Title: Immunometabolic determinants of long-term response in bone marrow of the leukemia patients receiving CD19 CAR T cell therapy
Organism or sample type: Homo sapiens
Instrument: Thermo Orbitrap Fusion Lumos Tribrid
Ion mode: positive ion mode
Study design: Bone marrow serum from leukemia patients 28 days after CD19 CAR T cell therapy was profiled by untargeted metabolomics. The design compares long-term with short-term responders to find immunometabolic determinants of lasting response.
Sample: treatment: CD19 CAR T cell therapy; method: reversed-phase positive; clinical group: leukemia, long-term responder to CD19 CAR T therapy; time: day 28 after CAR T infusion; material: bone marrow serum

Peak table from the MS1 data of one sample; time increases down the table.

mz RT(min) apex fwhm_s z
263.128 8.63 1.3e7 3 1
281.138 8.63 1.3e7 3 1
617.189 8.63 1.1e7 2 -
618.188 8.63 1.0e7 2 1
303.121 8.63 8.8e6 2 -
614.181 8.63 7.3e6 2 -
378.085 8.63 6.8e6 3 -
496.340 8.64 1.9e7 57 1
522.355 8.64 1.3e7 65 -
379.083 8.64 6.3e6 3 -
512.335 8.65 2.2e7 3 1
228.196 8.65 9.6e6 5 1
444.332 8.65 7.8e6 2 1
633.255 8.68 9.3e6 2 1
357.279 8.68 6.2e6 3 1
370.295 8.73 6.0e6 3 1
158.154 8.74 9.4e6 3 1
351.172 8.78 1.8e8 2 2
701.337 8.78 5.0e7 3 1
342.167 8.78 1.3e7 2 2
723.319 8.78 6.0e6 3 1
414.300 8.84 1.9e7 2 1
432.311 8.84 7.8e6 2 1
450.321 8.84 6.0e6 2 1
412.321 8.95 1.4e7 2 1
286.144 9.00 2.3e7 2 1
376.259 9.03 1.2e8 2 1
393.286 9.03 3.0e7 2 1
421.317 9.03 1.6e7 2 1
398.241 9.03 9.1e6 3 1
327.008 9.06 6.8e6 3 1
424.342 9.15 1.8e7 2 1
415.212 9.24 5.2e7 2 1
460.269 9.24 1.7e7 3 1
432.238 9.24 1.6e7 2 1
437.194 9.24 1.1e7 2 1
112.018 9.28 6.3e6 7 -
400.342 9.30 2.7e7 2 1
393.099 9.35 9.6e6 3 -
392.100 9.35 9.0e6 3 -
646.220 9.35 8.2e6 2 1
645.221 9.35 6.4e6 2 -
377.166 9.35 6.2e6 3 1
426.358 9.38 2.7e7 3 1
112.018 9.39 7.4e6 10 -
112.018 9.49 8.5e6 3 -
500.277 9.53 6.6e6 2 1
762.557 9.58 5.9e6 7 -
507.369 9.60 6.0e6 8 2
112.018 9.61 1.0e7 11 -
718.531 9.62 5.9e6 7 1
485.356 9.63 5.9e6 7 2
602.429 9.64 7.2e6 7 2
580.416 9.65 7.5e6 8 2
112.018 9.71 1.2e7 7 -
558.403 9.71 7.7e6 7 2
542.324 9.72 4.6e7 3 1
100.511 9.74 1.1e7 2 -
116.962 9.75 5.8e6 6 -
536.390 9.77 6.8e6 8 2
653.463 9.77 6.4e6 8 2
631.450 9.77 7.3e6 7 2
820.599 9.77 6.0e6 7 1
514.377 9.78 7.0e6 7 2
526.293 9.79 4.8e7 3 1
468.308 9.79 2.0e7 4 1
776.573 9.81 5.9e6 7 1
609.437 9.82 8.6e6 8 2
492.364 9.82 5.7e6 7 2
112.018 9.83 1.3e7 8 -
502.293 9.86 2.5e7 3 1
732.548 9.87 5.8e6 7 1
587.424 9.88 8.2e6 7 2
682.484 9.89 6.3e6 8 2
478.293 9.90 3.1e7 3 1
565.411 9.91 8.2e6 8 2
660.471 9.91 6.5e6 8 1
116.962 9.96 7.6e6 12 -
543.398 9.96 6.4e6 8 2
638.458 9.97 6.3e6 8 2
100.510 9.98 1.6e7 16 -
494.324 10.00 2.4e7 6 1
616.445 10.00 6.6e6 8 1
521.385 10.01 5.9e6 7 2
568.340 10.04 5.3e7 4 1
484.254 10.04 6.6e6 2 1
291.253 10.07 7.5e7 3 1
335.279 10.07 5.7e7 3 1
352.306 10.07 4.4e7 3 1
308.280 10.07 3.7e7 3 1
313.235 10.07 2.7e7 3 1
357.261 10.07 1.9e7 3 1
336.311 10.07 1.8e7 3 1
380.337 10.07 1.4e7 3 1
594.432 10.07 6.5e6 7 -
111.520 10.11 1.8e7 2 -
100.511 10.11 1.5e7 2 -
572.418 10.11 5.7e6 7 2
112.018 10.13 1.8e7 19 -
100.510 10.13 1.7e7 5 -
544.340 10.15 9.0e7 4 1
111.520 10.15 1.7e7 2 -
454.293 10.20 2.6e7 3 1
305.269 10.20 1.1e7 5 1
157.988 10.21 7.9e6 94 1
116.962 10.21 7.7e6 14 -
289.133 10.28 1.3e7 5 2
288.634 10.28 1.1e7 6 -
520.340 10.29 2.6e8 5 1
542.322 10.29 9.0e6 5 1
322.295 10.29 8.0e6 3 1
577.258 10.29 6.3e6 5 1
756.553 10.30 1.2e7 80 1
703.574 10.30 6.5e6 96 -
482.324 10.30 6.5e6 5 1
701.559 10.30 5.7e6 80 1
112.019 10.32 1.6e7 4 -
570.355 10.34 8.3e6 5 1
480.308 10.35 1.2e7 3 1
100.510 10.36 1.7e7 7 -
575.256 10.36 9.7e6 3 1
111.519 10.39 2.2e7 17 -
100.011 10.40 5.4e7 86 1
111.020 10.40 4.3e7 115 -
524.371 10.41 9.5e7 18 1
100.510 10.42 1.6e7 4 -
111.520 10.44 1.9e7 2 -
311.662 10.44 6.0e6 13 -
807.572 10.50 1.6e7 75 -
112.018 10.53 1.8e7 15 -
221.117 10.56 6.9e6 3 -
100.511 10.58 1.4e7 2 -
784.580 10.60 1.0e7 77 -
806.569 10.61 3.3e7 77 -
758.569 10.61 2.4e7 84 -
124.087 10.61 1.7e7 2 -
140.986 10.61 1.5e7 84 -
808.582 10.61 1.4e7 69 -
760.582 10.61 8.0e6 87 -
786.600 10.61 7.2e6 85 -
112.018 10.63 1.5e7 25 -
116.962 10.64 6.3e6 28 -
783.573 10.68 2.4e7 74 -
809.587 10.68 6.3e6 64 -
759.572 10.69 1.2e7 82 -
269.100 10.70 4.6e7 3 1
546.355 10.73 8.3e6 14 -
144.957 10.74 7.6e6 73 -
386.165 10.81 6.6e6 3 1
385.167 10.81 5.9e6 2 -
637.305 10.83 1.4e7 2 1
682.363 10.83 7.0e6 2 1
144.982 10.95 7.3e6 30 -
111.520 10.98 1.6e7 2 -
124.087 11.00 1.6e7 2 1
496.340 11.00 1.4e7 20 1
235.132 11.00 9.7e6 4 -
235.632 11.00 9.0e6 3 2
190.999 11.00 7.2e6 3 -
782.569 11.03 4.9e7 74 -
185.983 11.03 1.9e7 64 -
337.167 11.03 1.6e7 3 -
804.551 11.03 1.1e7 3 1
144.957 11.03 9.8e6 5 -
178.289 11.03 5.7e6 6 -
256.264 11.05 1.1e7 3 1
532.252 11.08 4.9e7 3 1
235.132 11.09 1.8e7 5 -
235.632 11.09 1.4e7 5 2
359.744 11.10 5.7e7 3 2
524.882 11.10 3.3e7 2 2
359.244 11.10 2.9e7 3 -
353.266 11.10 2.0e7 2 1
524.383 11.10 1.2e7 2 -
313.274 11.10 1.1e7 3 1
190.999 11.10 1.0e7 5 -
690.021 11.10 6.7e6 2 2
331.284 11.10 6.3e6 2 -
139.988 11.14 3.1e7 124 -
112.018 11.16 1.6e7 13 -
140.986 11.16 1.3e7 4 -
554.176 11.17 1.3e7 3 1
371.101 11.17 1.2e7 3 1
124.087 11.18 4.2e7 2 1
385.760 11.18 1.1e7 2 2
385.260 11.18 5.9e6 3 -
532.252 11.22 1.0e8 3 1
112.018 11.22 1.6e7 7 -
140.986 11.23 1.3e7 7 1
100.011 11.24 4.6e7 19 -
100.510 11.24 1.6e7 19 -
521.420 11.24 1.4e7 3 1
141.983 11.24 1.3e7 112 -
561.413 11.24 7.7e6 4 1
184.986 11.26 1.4e7 103 -
469.389 11.26 1.2e7 5 1
563.428 11.27 9.4e6 3 1
112.018 11.33 1.4e7 5 -
140.986 11.33 9.0e6 4 -
100.510 11.36 1.1e7 9 -
563.428 11.37 2.6e7 2 1
550.629 11.40 2.8e7 3 1
455.335 11.43 7.6e6 3 1
563.428 11.45 1.6e7 3 1
804.551 11.45 1.0e7 3 1
780.552 11.45 1.0e7 4 -
615.460 11.45 6.8e6 3 1
122.096 11.48 5.9e6 24 -
100.510 11.51 7.4e6 3 -
123.080 11.52 6.0e6 32 -
100.510 11.57 6.9e6 5 -
585.270 11.59 8.3e7 3 1
299.139 11.59 4.7e7 3 1
583.255 11.59 1.7e7 3 -
581.240 11.59 9.3e6 3 1
283.108 11.59 6.8e6 3 -
584.262 11.60 2.1e7 5 -
563.428 11.61 6.8e6 2 1
141.983 11.61 6.0e6 29 -
100.510 11.63 6.4e6 12 -
387.775 11.65 1.2e7 4 2
381.298 11.65 1.1e7 3 1
566.930 11.65 7.7e6 3 2
387.276 11.66 7.2e6 4 -
628.195 11.68 1.8e7 3 1
124.087 11.68 7.2e6 6 -
111.519 11.71 5.8e6 4 -
617.475 11.76 7.2e6 12 1
124.087 11.78 3.8e7 2 1
122.096 11.98 7.4e6 16 -
504.360 12.01 6.7e6 3 1
122.096 12.03 7.9e6 5 -
144.982 12.08 1.3e7 81 -
146.980 12.08 6.3e6 63 -
619.491 12.09 8.7e6 12 1
560.416 12.11 7.7e6 3 1
537.340 12.11 6.7e6 3 1
515.358 12.11 5.8e6 3 1
122.096 12.17 7.5e6 2 -
124.087 12.22 3.8e7 2 1
708.512 12.25 1.1e8 7 1
663.454 12.25 1.1e8 7 1
702.214 12.25 1.6e7 3 1
680.480 12.25 1.3e7 8 1
607.391 12.25 8.9e6 7 1
685.436 12.25 8.7e6 7 1
736.543 12.25 5.9e6 5 1
124.087 12.31 4.2e7 3 1
122.096 12.38 7.8e6 14 -
338.342 12.39 1.7e7 4 1
122.096 12.46 7.1e6 5 -
537.535 12.57 8.1e6 10 1
122.096 12.57 7.0e6 7 -
369.352 12.72 8.2e6 11 -
123.080 12.75 6.5e6 36 -
122.096 12.88 6.9e6 13 -
124.087 12.92 3.3e7 2 1
247.167 12.93 8.8e6 9 1
783.573 12.94 1.4e7 14 1
806.569 12.94 1.1e7 11 1
122.096 12.94 1.0e7 5 1
808.583 12.94 6.8e6 10 -
780.552 12.94 6.3e6 8 1
804.552 12.94 6.1e6 8 1
124.076 12.95 1.1e7 2 -
194.118 12.95 6.4e6 3 -
100.012 12.97 1.5e8 3 -
114.016 12.98 6.6e6 2 -
184.986 12.99 5.0e8 5 1
140.996 12.99 1.5e8 5 1
143.959 12.99 1.3e8 4 1
100.014 12.99 4.9e7 3 -
291.890 12.99 4.0e7 5 -
161.970 12.99 3.7e7 4 -
188.979 12.99 2.8e7 5 -
125.972 12.99 1.8e7 5 -
156.991 12.99 1.7e7 2 -
163.965 12.99 1.7e7 4 -
142.984 12.99 1.5e7 5 -
332.916 12.99 1.4e7 5 -
118.967 12.99 1.4e7 2 -
131.533 12.99 1.1e7 7 -
295.882 12.99 1.1e7 5 -
144.989 12.99 9.3e6 5 -
412.824 12.99 8.9e6 6 -
309.901 12.99 8.5e6 3 -
108.517 12.99 8.4e6 6 -
127.968 12.99 8.2e6 3 -
190.978 12.99 7.9e6 5 -
147.952 12.99 6.8e6 5 -
117.980 12.99 6.6e6 4 -
441.816 12.99 5.9e6 7 -
139.988 13.00 8.7e8 5 1
111.020 13.00 5.8e8 4 1
100.510 13.00 2.8e8 2 -
112.018 13.00 2.4e8 3 -
143.981 13.00 5.0e7 5 -
101.509 13.00 4.1e7 5 -
100.957 13.00 1.8e7 5 -
167.986 13.00 1.1e7 6 -
102.508 13.00 1.0e7 3 -
414.819 13.00 7.2e6 7 -
312.894 13.00 6.5e6 7 -
138.980 13.00 6.3e6 6 -
112.518 13.00 6.0e6 5 -
100.510 13.01 2.9e8 6 -
157.988 13.01 6.6e7 7 -
115.964 13.01 5.6e7 5 -
111.522 13.01 5.4e7 6 -
116.972 13.01 3.3e7 5 -
165.991 13.01 3.1e7 6 -
207.018 13.01 2.9e7 6 1
117.959 13.01 2.4e7 5 -
101.011 13.01 1.8e7 5 -
145.980 13.01 1.2e7 6 -
101.010 13.01 1.2e7 5 -
117.970 13.01 1.2e7 5 -
413.821 13.01 8.0e6 7 -
158.986 13.01 7.2e6 8 -
100.011 13.02 5.5e8 6 -
112.018 13.02 2.2e8 2 1
111.519 13.02 1.8e8 8 1
144.957 13.02 1.3e8 7 1
292.888 13.02 1.0e8 7 -
116.962 13.02 9.8e7 7 1
333.914 13.02 4.4e7 7 -
294.883 13.02 3.7e7 7 -
311.896 13.02 3.1e7 6 -
100.967 13.02 2.8e7 4 -
162.967 13.02 2.1e7 7 -
310.898 13.02 1.8e7 7 -
335.910 13.02 1.5e7 7 -
666.671 13.02 6.5e6 5 1
664.675 13.02 6.2e6 6 -
184.002 13.02 5.7e6 6 -
140.986 13.03 2.0e8 7 1
185.983 13.03 1.9e8 8 1
293.886 13.03 9.5e7 7 -
166.989 13.03 1.8e7 7 -
334.912 13.04 1.5e8 6 -
141.993 13.04 3.5e7 8 -
208.015 13.04 1.3e7 7 -
111.025 13.04 9.5e6 4 -
101.509 13.05 2.4e7 3 -
665.673 13.05 7.0e6 6 -
264.159 13.07 6.7e7 7 1
100.967 13.07 2.1e7 3 -
349.108 13.08 1.1e7 8 2
100.011 13.08 3.8e8 4 1
348.608 13.08 1.2e7 8 -
125.986 13.10 1.3e7 2 -
274.915 13.10 7.0e6 4 -
102.034 13.10 6.7e6 3 -
101.509 13.12 1.2e7 6 -
167.013 13.12 8.0e6 6 1
297.646 13.13 5.1e7 8 2
297.147 13.13 3.4e7 8 -
267.647 13.13 2.4e7 6 -
599.264 13.13 8.6e6 8 1
524.299 13.16 1.1e7 6 -
306.152 13.16 1.1e7 10 2
125.986 13.16 8.8e6 4 -
268.149 13.16 6.7e6 5 2
524.799 13.17 1.5e7 6 2
515.313 13.17 7.2e6 6 1
553.258 13.17 6.9e6 7 2
496.340 13.18 4.0e8 9 1
782.569 13.18 2.8e7 14 1
758.569 13.18 2.0e7 15 1
991.671 13.18 6.3e6 6 1
524.371 13.19 6.0e6 11 1
518.322 13.22 1.0e7 8 -
165.983 13.22 5.7e6 26 -
100.510 13.23 2.0e7 5 -
522.355 13.32 4.5e7 10 1
110.020 13.49 8.4e6 20 -
141.959 13.50 1.4e7 20 1
154.990 13.51 1.5e7 23 -
113.964 13.52 3.7e7 23 1
182.985 13.52 1.1e7 18 1
169.977 13.56 9.8e6 42 -
128.951 13.56 9.4e6 66 -
186.956 13.58 1.3e7 57 1
282.910 13.68 6.6e6 21 1
258.887 13.84 8.2e6 15 -
158.961 13.95 4.4e7 65 1
113.964 13.95 1.7e7 18 -
137.987 13.95 6.3e6 91 1
169.977 14.09 6.3e6 24 -
162.998 14.10 6.1e6 23 -
190.993 14.13 7.3e6 67 -
113.964 14.16 1.2e7 3 -
162.998 14.23 6.5e6 47 -
113.964 14.47 8.9e6 2 -
113.964 14.57 7.9e6 3 -
113.964 14.62 7.7e6 4 -
113.964 14.70 7.8e6 6 -
113.964 14.81 7.2e6 7 -
139.982 14.89 2.6e7 46 -
